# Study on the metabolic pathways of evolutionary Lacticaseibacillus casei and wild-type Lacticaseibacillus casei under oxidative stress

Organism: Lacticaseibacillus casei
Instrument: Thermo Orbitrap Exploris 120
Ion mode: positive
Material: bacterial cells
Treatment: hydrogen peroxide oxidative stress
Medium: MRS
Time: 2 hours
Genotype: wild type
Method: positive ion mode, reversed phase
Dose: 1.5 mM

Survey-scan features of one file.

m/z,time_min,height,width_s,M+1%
277.1394,0.62,3.3e6,3,-
216.0864,0.62,2.6e6,2,-
149.0575,0.62,2.4e6,2,-
490.1765,0.62,1.2e7,3,-
189.0869,0.62,1.1e7,3,8
652.2292,0.62,4.4e6,2,24
74.0236,0.62,3.9e6,2,-
296.0975,0.62,3.5e6,3,-
247.1400,0.62,2.7e6,2,-
75.0263,0.62,2.6e6,2,-
814.2819,0.62,2.5e6,2,43
401.1234,0.62,2.5e6,2,-
235.1651,0.63,1.5e7,2,11
230.1133,0.63,7.5e6,2,-
149.0267,0.63,2.9e6,2,-
253.0930,0.63,2.9e6,2,-
594.2238,0.63,2.6e6,2,-
238.1165,0.63,2.2e6,2,-
338.1558,0.63,2.1e6,3,-
230.1498,0.63,2.0e6,3,-
88.0757,0.63,1.2e7,2,-
203.1025,0.63,8.5e6,2,-
264.1076,0.63,8.5e6,2,-
325.1129,0.63,8.0e6,3,17
244.1402,0.63,7.9e6,2,10
229.1294,0.63,6.9e6,2,11
186.6156,0.63,5.0e6,2,-
231.6226,0.63,4.8e6,3,22
290.0757,0.63,4.4e6,3,18
476.1608,0.63,3.4e6,3,29
221.1130,0.63,3.2e6,2,-
239.1136,0.63,3.1e6,2,-
271.1511,0.63,2.5e6,2,-
196.0814,0.63,2.0e6,3,-
264.1185,0.63,1.9e6,2,-
235.0924,0.64,9.4e6,3,11
292.1026,0.64,9.0e6,3,15
432.1710,0.64,8.7e6,3,17
390.1618,0.64,6.7e6,3,14
225.0157,0.64,5.8e6,2,-
219.0474,0.64,4.9e6,3,-
193.6234,0.64,4.6e6,3,19
603.1533,0.64,3.9e6,2,20
527.1582,0.64,3.9e6,3,-
372.2240,0.64,3.7e6,2,-
282.0869,0.64,3.5e6,3,32
259.1706,0.64,3.2e6,2,25
491.1799,0.64,2.9e6,3,-
294.6403,0.64,2.6e6,2,33
414.0453,0.64,2.5e6,4,-
386.2393,0.64,2.5e6,2,-
187.0712,0.64,5.9e6,3,-
279.0474,0.64,5.8e6,3,-
85.0284,0.64,5.6e6,4,-
367.1349,0.64,5.2e6,3,15
441.1003,0.64,4.3e6,3,-
462.1815,0.64,4.0e6,3,-
353.1667,0.64,3.9e6,2,-
146.1175,0.64,3.1e6,2,-
462.2380,0.64,2.5e6,2,-
236.1126,0.64,2.4e6,3,-
423.0897,0.64,2.2e6,2,-
207.6209,0.64,2.1e6,2,-
192.0866,0.64,2.1e6,3,-
339.1398,0.64,2.0e6,3,-
306.0485,0.65,8.6e6,2,10
208.6161,0.65,7.7e6,2,18
489.1926,0.65,7.5e6,2,18
309.1292,0.65,6.5e6,5,-
145.0495,0.65,5.3e6,4,-
336.1400,0.65,4.2e6,4,-
416.2254,0.65,3.9e6,2,24
547.1977,0.65,3.6e6,2,-
136.0426,0.65,3.1e6,2,-
163.0600,0.65,2.4e6,4,-
527.9125,0.65,2.3e6,3,-
448.1664,0.65,2.2e6,4,-
512.0222,0.65,2.0e6,3,-
381.0793,0.65,1.4e7,2,14
292.1138,0.65,7.7e6,3,12
138.0550,0.65,4.6e6,3,-
127.0389,0.65,3.8e6,4,-
218.1246,0.65,3.6e6,2,-
360.1500,0.65,3.5e6,3,-
377.1304,0.65,2.9e6,3,-
458.1869,0.65,2.8e6,1,-
524.1644,0.65,2.1e6,2,-
97.0284,0.65,2.1e6,4,-
249.1080,0.66,8.5e6,2,14
191.1025,0.66,4.7e6,3,-
332.1561,0.66,2.9e6,3,-
329.1567,0.66,1.0e7,2,16
344.1008,0.66,5.9e6,2,14
251.1137,0.66,4.0e6,2,-
380.6770,0.66,3.4e6,2,-
134.1175,0.66,2.9e6,2,-
429.9353,0.66,2.6e6,3,26
198.0873,0.66,2.2e6,2,-
255.1450,0.67,6.1e6,2,-
233.0631,0.67,4.0e6,2,-
356.0758,0.67,3.2e6,4,-
234.1080,0.67,3.1e6,5,-
285.1668,0.67,2.4e6,2,-
319.1247,0.67,2.2e6,4,-
277.1030,0.67,4.6e6,2,-
263.0873,0.67,4.4e6,3,-
145.0607,0.67,3.2e6,2,-
339.1273,0.67,2.7e6,1,-
126.0662,0.67,2.2e6,2,-
100.0757,0.68,1.2e7,6,8
272.1352,0.68,8.8e6,2,-
263.1060,0.68,7.9e6,2,-
260.1968,0.68,6.9e6,3,16
232.1293,0.68,4.7e6,2,-
131.1179,0.68,3.4e6,1,-
325.0434,0.68,2.9e6,1,-
204.0866,0.68,2.7e6,5,-
74.0965,0.68,2.7e6,1,-
298.1012,0.68,2.3e6,1,-
468.6988,0.68,2.1e6,1,-
349.1354,0.68,2.0e6,4,-
112.0506,0.68,1.3e7,1,-
400.2304,0.68,1.2e7,1,15
100.5915,0.68,1.1e7,1,-
275.1349,0.68,1.1e7,2,13
269.1608,0.68,9.7e6,2,15
135.0841,0.68,8.8e6,2,-
319.1613,0.68,8.6e6,3,-
130.6021,0.68,8.4e6,2,-
209.0921,0.68,6.4e6,1,-
156.0768,0.68,4.9e6,7,-
272.1717,0.68,4.8e6,2,-
306.1294,0.68,4.7e6,2,-
329.1928,0.68,4.4e6,2,-
498.2307,0.68,4.4e6,2,78
373.9248,0.68,4.2e6,1,-
101.0597,0.68,3.8e6,1,-
278.1345,0.68,3.7e6,3,-
146.0812,0.68,3.1e6,3,-
216.0978,0.68,2.9e6,1,-
320.1089,0.68,2.6e6,1,-
254.0870,0.68,2.5e6,2,-
166.1080,0.68,2.4e6,2,-
366.6672,0.68,2.4e6,1,-
199.0713,0.68,2.1e6,3,-
361.2078,0.68,2.1e6,3,-
291.4788,0.69,1.4e7,2,40
375.1512,0.69,1.2e7,1,-
436.7147,0.69,1.0e7,2,48
416.1958,0.69,1.0e7,2,55
238.6178,0.69,9.6e6,1,-
212.1045,0.69,8.0e6,2,-
318.1298,0.69,7.5e6,2,-
464.7281,0.69,6.0e6,1,61
310.1543,0.69,5.7e6,2,47
408.2340,0.69,5.5e6,2,-
476.2288,0.69,4.8e6,1,-
144.1019,0.69,4.6e6,2,-
305.1456,0.69,3.3e6,2,-
86.0965,0.69,3.2e6,3,-
388.6621,0.69,2.5e6,1,-
301.6484,0.69,2.2e6,2,-
438.1717,0.69,2.1e6,2,-
272.6397,0.69,1.4e7,2,24
373.1716,0.69,1.2e7,2,25
262.1034,0.69,9.9e6,2,-
363.1512,0.69,8.0e6,2,-
248.1242,0.69,6.8e6,3,15
128.0706,0.69,5.4e6,2,-
260.1241,0.69,5.2e6,2,-
205.1182,0.69,5.2e6,2,-
333.1405,0.69,4.9e6,2,-
391.1461,0.69,4.9e6,2,-
404.1775,0.69,4.5e6,2,-
187.6235,0.69,4.2e6,3,-
202.6230,0.69,3.9e6,2,-
111.0553,0.69,3.6e6,2,-
334.1247,0.69,3.5e6,2,-
331.2090,0.69,3.3e6,2,-
375.2227,0.69,3.2e6,3,-
167.0927,0.69,2.8e6,2,-
364.1350,0.69,2.7e6,2,-
143.0815,0.69,2.5e6,2,-
304.1615,0.69,2.4e6,2,-
389.1654,0.69,2.4e6,2,-
169.5948,0.69,2.1e6,1,-
277.6559,0.69,1.5e7,2,38
146.0924,0.69,1.5e7,2,-
274.1873,0.69,1.5e7,2,12
341.6853,0.69,1.4e7,2,26
217.1293,0.69,1.3e7,2,-
427.7093,0.69,1.1e7,2,42
288.2031,0.69,9.0e6,1,-
195.1235,0.69,8.5e6,2,-
462.1834,0.69,7.9e6,2,-
129.1022,0.69,7.8e6,2,-
446.1883,0.69,7.6e6,2,-
331.1612,0.69,7.5e6,2,39
356.6907,0.69,7.5e6,1,29
144.6052,0.69,7.4e6,1,-
